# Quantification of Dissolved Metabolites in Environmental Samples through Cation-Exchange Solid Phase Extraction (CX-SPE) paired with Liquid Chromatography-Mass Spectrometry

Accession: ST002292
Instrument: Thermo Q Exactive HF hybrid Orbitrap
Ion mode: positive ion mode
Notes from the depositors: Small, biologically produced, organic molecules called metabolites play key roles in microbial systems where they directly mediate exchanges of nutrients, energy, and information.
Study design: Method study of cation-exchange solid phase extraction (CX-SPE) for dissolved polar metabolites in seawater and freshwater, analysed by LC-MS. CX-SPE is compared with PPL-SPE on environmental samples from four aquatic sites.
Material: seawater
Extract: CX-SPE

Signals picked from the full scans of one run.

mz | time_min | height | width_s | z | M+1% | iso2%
125.071 | 0.11 | 3.8e5 | 4 | - | - | -
69.045 | 0.11 | 1.5e5 | 8 | - | - | -
119.086 | 0.11 | 1.3e5 | 4 | - | - | -
74.097 | 0.13 | 4.4e7 | 4 | - | - | -
90.092 | 0.13 | 7.8e6 | 6 | - | - | -
88.076 | 0.13 | 3.0e6 | 3 | - | - | -
72.081 | 0.13 | 2.4e6 | 7 | 1 | 4 | -
87.092 | 0.13 | 1.8e6 | 5 | - | - | -
102.092 | 0.13 | 1.1e6 | 33 | - | - | -
100.113 | 0.13 | 9.9e5 | 12 | - | - | -
85.077 | 0.13 | 7.7e5 | 7 | - | - | -
101.071 | 0.13 | 6.0e5 | 8 | - | - | -
115.123 | 0.13 | 5.1e5 | 3 | - | - | -
70.066 | 0.13 | 4.6e5 | 6 | - | - | -
61.040 | 0.13 | 3.7e5 | 9 | - | - | -
86.061 | 0.13 | 3.5e5 | 17 | - | - | -
67.042 | 0.13 | 2.4e5 | 5 | - | - | -
112.076 | 0.13 | 2.3e5 | 3 | - | - | -
98.097 | 0.13 | 2.1e5 | 6 | - | - | -
127.087 | 0.13 | 1.7e5 | 14 | - | - | -
89.035 | 0.13 | 1.5e5 | 5 | - | - | -
130.086 | 0.13 | 1.5e5 | 6 | - | - | -
102.055 | 0.13 | 1.4e5 | 5 | - | - | -
144.138 | 0.13 | 1.3e5 | 5 | - | - | -
118.065 | 0.14 | 2.3e6 | 12 | - | - | -
149.023 | 0.14 | 1.1e6 | 31 | 1 | 9 | -
100.076 | 0.14 | 5.7e5 | 75 | - | - | -
73.040 | 0.14 | 3.8e5 | 9 | - | - | -
153.090 | 0.14 | 1.9e5 | 11 | - | - | -
285.181 | 0.14 | 1.4e5 | 12 | - | - | -
296.046 | 0.16 | 2.0e6 | 13 | 1 | 4 | -
270.148 | 0.16 | 1.6e6 | 35 | 1 | 8 | 6
177.055 | 0.16 | 3.3e5 | 17 | 1 | 13 | -
257.153 | 0.16 | 3.2e5 | 9 | 1 | 10 | -
194.085 | 0.16 | 2.6e5 | 87 | - | - | -
341.104 | 0.16 | 2.4e5 | 13 | - | - | -
269.035 | 0.16 | 1.9e5 | 13 | - | - | -
256.133 | 0.16 | 1.3e5 | 5 | - | - | -
309.041 | 0.23 | 3.7e6 | 76 | 1 | 4 | -
93.022 | 0.23 | 1.1e6 | 27 | 1 | 3 | 32
354.099 | 0.23 | 7.6e5 | 48 | 1 | 6 | -
441.271 | 0.23 | 2.4e5 | 77 | 1 | 22 | -
213.094 | 0.23 | 1.1e5 | 14 | - | - | -
130.159 | 0.26 | 2.5e5 | 18 | - | - | -
94.066 | 0.26 | 1.4e5 | 27 | - | - | -
128.954 | 0.27 | 2.3e5 | 21 | - | - | -
136.022 | 0.27 | 1.3e5 | 29 | - | - | -
91.030 | 0.29 | 2.4e5 | 12 | - | - | -
75.056 | 0.35 | 2.8e5 | 16 | - | - | -
62.982 | 0.35 | 1.6e5 | 29 | - | - | -
128.954 | 0.51 | 2.1e5 | 62 | - | - | -
87.056 | 0.53 | 3.6e5 | 144 | - | - | -
91.030 | 0.54 | 2.8e5 | 53 | - | - | -
212.033 | 0.58 | 1.3e5 | 84 | - | - | -
130.159 | 0.65 | 2.5e5 | 34 | - | - | -
96.064 | 0.73 | 1.2e5 | 39 | - | - | -
368.099 | 0.83 | 5.9e5 | 80 | - | - | -
340.083 | 0.83 | 1.9e5 | 80 | - | - | -
213.094 | 0.84 | 1.2e5 | 6 | - | - | -
75.056 | 0.89 | 3.2e5 | 142 | - | - | -
125.082 | 1.01 | 4.8e5 | 118 | - | - | -
367.094 | 1.16 | 9.4e6 | 81 | - | - | -
130.159 | 1.16 | 2.5e5 | 16 | - | - | -
214.099 | 1.16 | 2.1e5 | 75 | - | - | -
429.016 | 1.16 | 1.7e5 | 76 | - | - | -
411.989 | 1.17 | 1.9e5 | 71 | - | - | -
445.165 | 1.26 | 4.9e5 | 103 | - | - | -
336.196 | 1.38 | 2.5e5 | 9 | 1 | 23 | -
721.507 | 1.38 | 1.3e5 | 10 | 1 | 40 | 18
328.100 | 1.45 | 1.2e6 | 9 | 1 | 21 | 5
386.153 | 1.45 | 1.3e5 | 8 | 1 | 28 | -
265.122 | 1.47 | 2.4e5 | 8 | 1 | 22 | -
280.133 | 1.49 | 8.9e5 | 7 | 1 | 20 | -
473.265 | 1.49 | 2.7e5 | 14 | 1 | 29 | -
283.133 | 1.49 | 2.6e5 | 8 | 1 | 22 | -
237.128 | 1.49 | 2.1e5 | 7 | 1 | 17 | -
328.191 | 1.49 | 1.6e5 | 7 | 1 | 22 | -
227.103 | 1.49 | 1.5e5 | 7 | 1 | 16 | -
237.091 | 1.53 | 3.8e5 | 7 | 1 | 15 | -
255.102 | 1.53 | 2.2e5 | 8 | 1 | 23 | -
358.122 | 1.55 | 5.8e5 | 8 | 1 | 23 | -
269.154 | 1.55 | 1.3e5 | 12 | - | - | -
300.069 | 1.57 | 7.8e6 | 7 | 1 | 16 | 4
191.128 | 1.60 | 1.7e5 | 9 | - | - | -
163.075 | 1.61 | 2.4e5 | 10 | 1 | 11 | -
244.191 | 1.61 | 2.3e5 | 17 | - | - | -
101.060 | 1.61 | 1.8e5 | 11 | - | - | -
239.128 | 1.61 | 1.7e5 | 9 | - | - | -
127.016 | 1.61 | 1.3e5 | 7 | - | - | -
183.078 | 1.63 | 2.1e6 | 7 | 1 | 7 | -
98.985 | 1.63 | 1.0e6 | 7 | - | - | -
155.047 | 1.63 | 3.0e5 | 7 | - | - | -
140.011 | 1.63 | 2.3e5 | 8 | - | - | -
199.181 | 1.66 | 2.0e6 | 12 | 1 | 12 | -
158.154 | 1.66 | 1.2e5 | 11 | - | - | -
207.159 | 1.67 | 4.5e5 | 9 | 1 | 10 | -
217.107 | 1.67 | 2.7e5 | 8 | 1 | 11 | -
257.234 | 1.67 | 1.8e5 | 12 | - | - | -
224.186 | 1.67 | 1.7e5 | 9 | - | - | -
144.138 | 1.69 | 4.3e5 | 8 | 1 | 11 | -
163.133 | 1.72 | 1.6e7 | 7 | 1 | 9 | -
180.160 | 1.72 | 2.7e6 | 7 | 1 | 9 | -
107.071 | 1.72 | 2.3e6 | 7 | 1 | 4 | -
89.060 | 1.72 | 9.7e5 | 7 | 1 | 4 | 12
251.185 | 1.72 | 6.5e5 | 9 | 1 | 11 | -
130.086 | 1.72 | 3.9e5 | 7 | - | - | -
142.123 | 1.72 | 3.3e5 | 7 | 1 | 11 | -
208.191 | 1.72 | 2.3e5 | 7 | - | - | -
149.060 | 1.72 | 2.3e5 | 8 | - | - | -
185.115 | 1.72 | 2.2e5 | 7 | - | - | -
101.097 | 1.72 | 2.2e5 | 7 | - | - | -
225.196 | 1.72 | 1.9e5 | 18 | - | - | -
230.175 | 1.72 | 1.8e5 | 7 | - | - | -
83.086 | 1.72 | 1.6e5 | 7 | - | - | -
222.149 | 1.72 | 1.3e5 | 8 | - | - | -
226.180 | 1.75 | 3.4e5 | 10 | 1 | 12 | -
130.123 | 1.75 | 1.9e5 | 10 | - | - | -
213.160 | 1.75 | 1.3e5 | 11 | - | - | -
365.207 | 1.75 | 1.2e5 | 416 | - | - | -
171.149 | 1.77 | 1.1e7 | 9 | 1 | 9 | -
196.170 | 1.77 | 1.0e7 | 12 | 1 | 13 | 1
254.223 | 1.77 | 7.6e5 | 11 | - | - | -
229.203 | 1.77 | 5.4e5 | 9 | 1 | 13 | -
198.185 | 1.77 | 5.0e5 | 13 | 1 | 14 | -
89.072 | 1.77 | 1.2e5 | 12 | - | - | -
73.065 | 1.78 | 5.8e5 | 5 | - | - | -
149.117 | 1.78 | 4.3e5 | 7 | - | - | -
85.077 | 1.78 | 4.0e5 | 4 | - | - | -
178.123 | 1.78 | 1.4e5 | 253 | - | - | -
103.087 | 1.78 | 1.2e5 | 5 | - | - | -
183.102 | 1.80 | 1.3e5 | 10 | - | - | -
179.128 | 1.80 | 1.2e5 | 7 | - | - | -
172.133 | 1.81 | 3.1e5 | 10 | - | - | -
109.102 | 1.81 | 1.6e5 | 13 | - | - | -
255.226 | 1.81 | 1.3e5 | 11 | - | - | -
252.207 | 1.81 | 1.2e5 | 11 | - | - | -
194.154 | 1.83 | 1.1e6 | 11 | 1 | 12 | -
179.064 | 1.83 | 4.6e5 | 9 | 1 | 14 | -
242.223 | 1.83 | 3.0e5 | 10 | 1 | 15 | -
187.075 | 1.83 | 2.1e5 | 9 | - | - | -
238.201 | 1.83 | 1.8e5 | 7 | - | - | -
210.170 | 1.83 | 1.7e5 | 6 | - | - | -
432.281 | 1.83 | 1.4e5 | 13 | - | - | -
286.157 | 1.83 | 1.3e5 | 14 | - | - | -
184.170 | 1.84 | 3.5e7 | 11 | 1 | 12 | 1
193.144 | 1.84 | 5.8e5 | 7 | 1 | 10 | -
215.053 | 1.84 | 2.0e5 | 10 | - | - | -
208.133 | 1.84 | 2.0e5 | 6 | - | - | -
367.332 | 1.84 | 1.7e5 | 8 | - | - | -
122.097 | 1.84 | 1.5e5 | 35 | - | - | -
117.091 | 1.84 | 1.2e5 | 11 | - | - | -
176.107 | 1.84 | 1.2e5 | 14 | - | - | -
139.075 | 1.86 | 5.4e5 | 6 | 1 | 7 | -
388.254 | 1.86 | 3.0e5 | 10 | 1 | 19 | -
135.102 | 1.87 | 9.1e5 | 6 | 1 | 6 | -
159.113 | 1.87 | 2.5e5 | 7 | - | - | -
182.154 | 1.87 | 1.9e5 | 13 | - | - | -
184.133 | 1.87 | 1.4e5 | 18 | - | - | -
213.094 | 1.87 | 1.2e5 | 34 | - | - | -
165.113 | 1.89 | 2.3e5 | 7 | - | - | -
212.164 | 1.89 | 1.4e5 | 13 | - | - | -
173.060 | 1.90 | 1.5e6 | 8 | 1 | 12 | -
344.228 | 1.90 | 4.7e5 | 9 | 1 | 15 | -
188.107 | 1.92 | 1.3e5 | 14 | - | - | -
157.134 | 1.92 | 1.2e5 | 8 | - | - | -
166.086 | 1.93 | 1.2e6 | 7 | 1 | 10 | -
162.091 | 1.93 | 1.3e5 | 12 | - | - | -
300.202 | 1.97 | 5.0e5 | 8 | 1 | 14 | -
91.030 | 1.97 | 2.8e5 | 67 | - | - | -
283.175 | 1.98 | 2.7e5 | 8 | 1 | 14 | -
143.107 | 1.98 | 1.4e5 | 7 | - | - | -
105.045 | 1.98 | 1.2e5 | 40 | - | - | -
317.128 | 2.00 | 1.3e6 | 5 | 1 | 12 | -
296.046 | 2.00 | 6.0e5 | 255 | - | - | -
244.986 | 2.00 | 3.1e5 | 7 | 1 | 10 | -
354.099 | 2.00 | 3.1e5 | 192 | 1 | 7 | -
428.276 | 2.00 | 2.5e5 | 27 | 1 | 27 | -
441.271 | 2.00 | 2.1e5 | 373 | 1 | 24 | -
93.041 | 2.00 | 1.7e5 | 646 | - | - | -
456.074 | 2.00 | 1.6e5 | 7 | 1 | 20 | -
286.012 | 2.00 | 1.5e5 | 7 | - | - | -
313.176 | 2.00 | 1.2e5 | 416 | - | - | -
257.151 | 2.00 | 1.2e5 | 84 | - | - | -
194.118 | 2.01 | 2.5e5 | 26 | - | - | -
167.107 | 2.01 | 1.6e5 | 8 | - | - | -
239.149 | 2.04 | 9.3e5 | 7 | 1 | 11 | -
256.176 | 2.04 | 3.2e5 | 7 | 1 | 10 | -
80.050 | 2.06 | 2.3e5 | 12 | - | - | -
100.076 | 2.07 | 1.8e6 | 7 | 1 | 5 | -
140.107 | 2.09 | 6.4e5 | 7 | 1 | 9 | -
117.103 | 2.11 | 5.6e5 | 6 | 1 | 6 | -
198.149 | 2.11 | 1.3e5 | 25 | - | - | -
126.092 | 2.12 | 1.9e5 | 7 | - | - | -
114.092 | 2.14 | 6.8e6 | 6 | 1 | 7 | -
303.112 | 2.14 | 3.0e5 | 6 | 1 | 18 | -
194.064 | 2.14 | 2.1e5 | 9 | - | - | -
230.970 | 2.14 | 1.5e5 | 6 | - | - | -
240.181 | 2.14 | 1.3e5 | 6 | - | - | -
195.123 | 2.15 | 2.1e6 | 7 | 1 | 9 | -
138.091 | 2.15 | 5.4e5 | 12 | 1 | 10 | -
212.149 | 2.15 | 2.6e5 | 7 | - | - | -
103.087 | 2.15 | 1.3e5 | 7 | - | - | -
160.076 | 2.21 | 2.5e5 | 10 | - | - | -
227.176 | 2.23 | 1.4e6 | 6 | 1 | 13 | -
285.229 | 2.23 | 4.7e5 | 6 | 1 | 16 | -
124.076 | 2.23 | 3.7e5 | 10 | - | - | -
239.139 | 2.23 | 2.8e5 | 6 | 1 | 12 | -
180.102 | 2.23 | 2.4e5 | 6 | - | - | -
211.144 | 2.25 | 5.6e5 | 4 | - | - | -
110.060 | 2.25 | 4.5e5 | 6 | - | - | -
140.034 | 2.25 | 2.4e5 | 4 | - | - | -
187.144 | 2.25 | 1.9e5 | 5 | - | - | -
245.198 | 2.25 | 1.7e5 | 4 | - | - | -
184.133 | 2.25 | 1.4e5 | 4 | - | - | -
168.102 | 2.25 | 1.4e5 | 6 | - | - | -
98.061 | 2.25 | 1.3e5 | 5 | - | - | -
124.087 | 2.26 | 2.8e6 | 6 | 1 | 6 | 2
151.097 | 2.26 | 2.0e6 | 4 | 1 | 7 | 3
166.086 | 2.26 | 1.2e6 | 5 | 1 | 9 | -
152.071 | 2.26 | 9.6e5 | 5 | 1 | 8 | -
168.123 | 2.26 | 7.0e5 | 4 | - | - | -
197.129 | 2.26 | 6.0e5 | 4 | - | - | -
228.123 | 2.26 | 3.8e5 | 4 | - | - | -
88.040 | 2.26 | 3.6e5 | 4 | - | - | -
421.093 | 2.26 | 3.1e5 | 7 | 1 | 29 | -
196.155 | 2.26 | 2.8e5 | 4 | - | - | -
174.055 | 2.26 | 2.7e5 | 4 | - | - | -
199.108 | 2.26 | 2.6e5 | 8 | - | - | -
135.097 | 2.26 | 2.3e5 | 9 | - | - | -
174.113 | 2.26 | 2.2e5 | 4 | - | - | -
89.060 | 2.26 | 2.1e5 | 4 | - | - | -
150.076 | 2.26 | 1.8e5 | 4 | - | - | -
314.184 | 2.26 | 1.7e5 | 6 | - | - | -
130.086 | 2.26 | 1.7e5 | 6 | - | - | -
132.102 | 2.26 | 1.6e5 | 8 | - | - | -
156.102 | 2.26 | 1.3e5 | 16 | - | - | -
82.066 | 2.26 | 1.3e5 | 6 | - | - | -
154.086 | 2.26 | 1.2e5 | 7 | - | - | -
144.102 | 2.26 | 1.2e5 | 7 | - | - | -
125.082 | 2.28 | 8.9e5 | 8 | 1 | 6 | 12
170.118 | 2.28 | 4.0e5 | 6 | - | - | -
188.128 | 2.28 | 3.0e5 | 5 | - | - | -
138.055 | 2.28 | 2.8e5 | 6 | - | - | -
187.108 | 2.28 | 2.0e5 | 6 | - | - | -
142.123 | 2.28 | 1.5e5 | 6 | - | - | -
380.174 | 2.28 | 1.3e5 | 10 | 1 | 22 | -
246.181 | 2.29 | 2.1e5 | 4 | - | - | -
171.113 | 2.31 | 2.3e6 | 552 | 1 | 9 | -
423.183 | 2.31 | 5.6e5 | 540 | - | - | -
104.071 | 2.31 | 5.3e5 | 333 | - | - | -
110.072 | 2.31 | 3.1e5 | 33 | 1 | 7 | -
109.076 | 2.31 | 2.9e5 | 177 | - | - | -
95.061 | 2.33 | 3.2e6 | 216 | 1 | 5 | -
128.954 | 2.33 | 1.6e5 | 161 | - | - | -
422.185 | 2.33 | 1.2e5 | 21 | - | - | -
445.165 | 2.34 | 9.9e5 | 31 | 1 | 16 | -
225.207 | 2.34 | 1.8e5 | 65 | 1 | 21 | -
656.253 | 2.34 | 1.2e5 | 19 | 1 | 26 | -
60.058 | 2.36 | 2.7e5 | 192 | - | - | -
130.159 | 2.37 | 2.7e5 | 88 | - | - | -
420.121 | 2.47 | 1.3e5 | 32 | - | - | -
367.094 | 2.48 | 1.1e7 | 671 | - | - | -
340.083 | 2.48 | 2.2e5 | 39 | - | - | -
382.130 | 2.48 | 2.0e5 | 272 | - | - | -
213.094 | 2.48 | 1.5e5 | 36 | - | - | -
212.033 | 2.48 | 1.2e5 | 105 | - | - | -
172.076 | 2.50 | 5.7e5 | 30 | 1 | 14 | -
368.099 | 2.53 | 6.4e5 | 671 | - | - | -
96.045 | 2.53 | 3.2e5 | 14 | 1 | 6 | -
89.072 | 2.53 | 1.4e5 | 11 | - | - | -
87.056 | 2.63 | 2.3e5 | 185 | - | - | -
309.041 | 2.75 | 2.0e6 | 415 | - | - | -
75.056 | 2.81 | 2.9e5 | 13 | - | - | -
411.989 | 2.88 | 1.7e6 | 22 | 1 | 6 | 43
162.009 | 2.88 | 1.3e6 | 14 | 1 | 5 | 49
456.027 | 2.88 | 6.3e5 | 31 | 1 | 9 | 45
254.938 | 2.88 | 3.8e5 | 8 | - | - | -
189.020 | 2.88 | 1.8e5 | 11 | - | - | -
517.949 | 2.88 | 1.7e5 | 9 | - | - | -
442.869 | 2.88 | 1.7e5 | 8 | - | - | -
181.033 | 2.88 | 1.6e5 | 14 | - | - | -
372.961 | 2.88 | 1.6e5 | 27 | - | - | -
399.972 | 2.88 | 1.6e5 | 13 | - | - | -
103.956 | 2.88 | 1.5e5 | 10 | - | - | -
105.045 | 2.88 | 1.2e5 | 37 | - | - | -
144.982 | 2.89 | 6.1e6 | 12 | 1 | 4 | 44
233.915 | 2.89 | 2.4e6 | 8 | 1 | 6 | 93
250.942 | 2.89 | 2.0e6 | 8 | 1 | 5 | 85
429.016 | 2.89 | 1.5e6 | 26 | 1 | 7 | 45
324.846 | 2.89 | 7.9e5 | 7 | 1 | 6 | 43
353.936 | 2.89 | 7.8e5 | 15 | 1 | 4 | 43
322.848 | 2.89 | 5.8e5 | 7 | 1 | 6 | -
341.872 | 2.89 | 5.6e5 | 7 | 1 | 7 | 46
500.922 | 2.89 | 5.0e5 | 8 | 1 | 9 | 90
237.911 | 2.89 | 4.5e5 | 8 | - | - | -
339.874 | 2.89 | 4.3e5 | 7 | - | - | -
179.035 | 2.89 | 3.9e5 | 12 | - | - | -
370.963 | 2.89 | 3.5e5 | 23 | - | - | -
397.974 | 2.89 | 3.5e5 | 23 | - | - | -
267.968 | 2.89 | 2.9e5 | 8 | - | - | -
269.966 | 2.89 | 2.9e5 | 7 | - | - | -
274.274 | 2.89 | 2.2e5 | 461 | - | - | -
149.014 | 2.89 | 1.7e5 | 18 | - | - | -
444.867 | 2.89 | 1.7e5 | 8 | - | - | -
277.952 | 2.89 | 1.4e5 | 7 | - | - | -
279.950 | 2.89 | 1.3e5 | 8 | - | - | -
519.947 | 2.91 | 1.4e5 | 11 | - | - | -
97.040 | 2.92 | 1.2e6 | 13 | 1 | 5 | -
678.997 | 2.92 | 1.6e5 | 36 | - | - | -
91.030 | 2.95 | 2.9e5 | 54 | - | - | -
69.045 | 3.00 | 2.3e5 | 13 | - | - | -
130.086 | 3.01 | 1.5e5 | 32 | - | - | -
130.159 | 3.12 | 2.4e5 | 33 | - | - | -
125.082 | 3.36 | 4.3e5 | 298 | - | - | -
91.030 | 3.50 | 2.7e5 | 29 | - | - | -
171.084 | 3.62 | 2.9e6 | 20 | 1 | 7 | -
479.119 | 3.62 | 1.2e5 | 17 | 1 | 19 | -
153.074 | 3.64 | 1.7e6 | 20 | 1 | 8 | -
170.100 | 3.65 | 1.5e5 | 23 | - | - | -
176.001 | 3.72 | 2.3e5 | 5 | - | - | -
154.080 | 3.72 | 1.4e5 | 15 | - | - | -
172.091 | 3.73 | 1.6e5 | 12 | - | - | -
75.056 | 3.87 | 3.6e5 | 68 | - | - | -
105.045 | 3.87 | 1.2e5 | 12 | - | - | -
114.092 | 3.89 | 2.6e5 | 80 | - | - | -
150.113 | 3.91 | 9.0e5 | 5 | 1 | 6 | -
111.092 | 3.91 | 3.4e5 | 6 | - | - | -
272.970 | 3.91 | 2.0e5 | 314 | - | - | -
116.071 | 3.95 | 3.8e5 | 20 | - | - | -
91.030 | 3.98 | 2.7e5 | 27 | - | - | -
110.060 | 4.12 | 1.4e5 | 28 | - | - | -
75.056 | 4.25 | 2.7e5 | 11 | - | - | -
88.076 | 4.27 | 5.5e5 | 14 | 1 | 5 | -
140.046 | 4.27 | 1.4e5 | 14 | - | - | -
213.094 | 4.28 | 1.2e5 | 20 | - | - | -
95.025 | 4.30 | 2.0e5 | 36 | - | - | -
130.159 | 4.31 | 2.4e5 | 446 | - | - | -
102.092 | 4.31 | 2.1e5 | 255 | - | - | -
74.061 | 4.34 | 1.5e5 | 905 | - | - | -
91.030 | 4.47 | 2.7e5 | 27 | - | - | -
85.077 | 4.50 | 2.9e5 | 4 | - | - | -
213.094 | 4.59 | 1.2e5 | 20 | - | - | -
383.153 | 4.62 | 1.5e5 | 33 | - | - | -
91.030 | 4.66 | 2.9e5 | 34 | - | - | -
75.056 | 4.86 | 2.8e5 | 87 | - | - | -
105.045 | 4.88 | 1.2e5 | 5 | - | - | -
273.089 | 4.91 | 5.6e5 | 28 | 1 | 12 | -
117.114 | 5.00 | 6.2e5 | 11 | - | - | -
96.045 | 5.08 | 1.7e6 | 17 | 1 | 6 | -
117.114 | 5.08 | 7.4e5 | 9 | 1 | 5 | -
678.997 | 5.08 | 1.7e5 | 19 | - | - | -
319.055 | 5.09 | 3.2e5 | 22 | - | - | -
228.196 | 5.09 | 1.7e5 | 513 | - | - | -
268.014 | 5.09 | 1.7e5 | 267 | - | - | -
213.094 | 5.09 | 1.4e5 | 14 | - | - | -
265.004 | 5.11 | 2.6e5 | 272 | - | - | -
250.988 | 5.12 | 2.7e6 | 324 | 1 | 2 | -
180.109 | 5.12 | 4.9e5 | 18 | - | - | -
107.967 | 5.12 | 4.0e5 | 19 | - | - | -
276.196 | 5.12 | 2.3e5 | 458 | - | - | -
257.153 | 5.12 | 1.8e5 | 17 | - | - | -
136.062 | 5.12 | 1.6e5 | 20 | - | - | -
530.143 | 5.12 | 1.4e5 | 21 | - | - | -
404.033 | 5.12 | 1.3e5 | 20 | - | - | -
105.045 | 5.18 | 1.2e5 | 21 | - | - | -
135.097 | 5.22 | 1.2e5 | 20 | - | - | -
174.137 | 5.31 | 2.5e5 | 16 | 1 | 8 | -
128.131 | 5.33 | 1.6e5 | 17 | - | - | -
124.087 | 5.44 | 7.7e5 | 191 | - | - | -
136.994 | 5.58 | 1.3e5 | 29 | - | - | -
143.084 | 5.62 | 2.0e5 | 5 | - | - | -
105.045 | 5.69 | 1.2e5 | 7 | - | - | -
91.030 | 5.70 | 2.8e5 | 61 | - | - | -
105.045 | 5.75 | 1.3e5 | 5 | - | - | -
100.076 | 5.78 | 2.3e5 | 154 | - | - | -
142.078 | 5.82 | 2.5e6 | 9 | - | - | -
60.058 | 5.84 | 2.7e5 | 99 | - | - | -
142.080 | 5.87 | 2.2e7 | 10 | - | - | -
105.045 | 5.93 | 1.3e5 | 11 | - | - | -
85.077 | 5.98 | 1.3e6 | 4 | - | - | -
98.072 | 5.98 | 7.2e5 | 4 | - | - | -
103.087 | 5.98 | 3.2e5 | 6 | - | - | -
200.134 | 5.99 | 2.9e6 | 24 | - | - | -
444.380 | 5.99 | 1.8e5 | 414 | - | - | -
163.056 | 5.99 | 1.2e5 | 22 | - | - | -
92.037 | 6.02 | 2.6e6 | 742 | - | - | -
97.084 | 6.04 | 1.9e6 | 27 | 1 | 6 | -
201.137 | 6.04 | 3.0e5 | 22 | - | - | -
141.074 | 6.05 | 9.9e7 | 26 | - | - | -
142.080 | 6.05 | 2.8e7 | 17 | 1 | 8 | 1
199.127 | 6.05 | 9.7e6 | 24 | - | - | -
138.055 | 6.05 | 1.6e6 | 25 | 1 | 8 | -
98.091 | 6.05 | 6.0e5 | 27 | - | - | -
140.068 | 6.05 | 4.3e5 | 26 | - | - | -
383.218 | 6.05 | 3.4e5 | 414 | - | - | -
143.081 | 6.05 | 1.4e5 | 25 | - | - | -
213.094 | 6.05 | 1.3e5 | 30 | - | - | -
420.121 | 6.05 | 1.2e5 | 154 | - | - | -
143.078 | 6.07 | 5.4e5 | 26 | - | - | -
400.244 | 6.07 | 2.3e5 | 267 | - | - | -
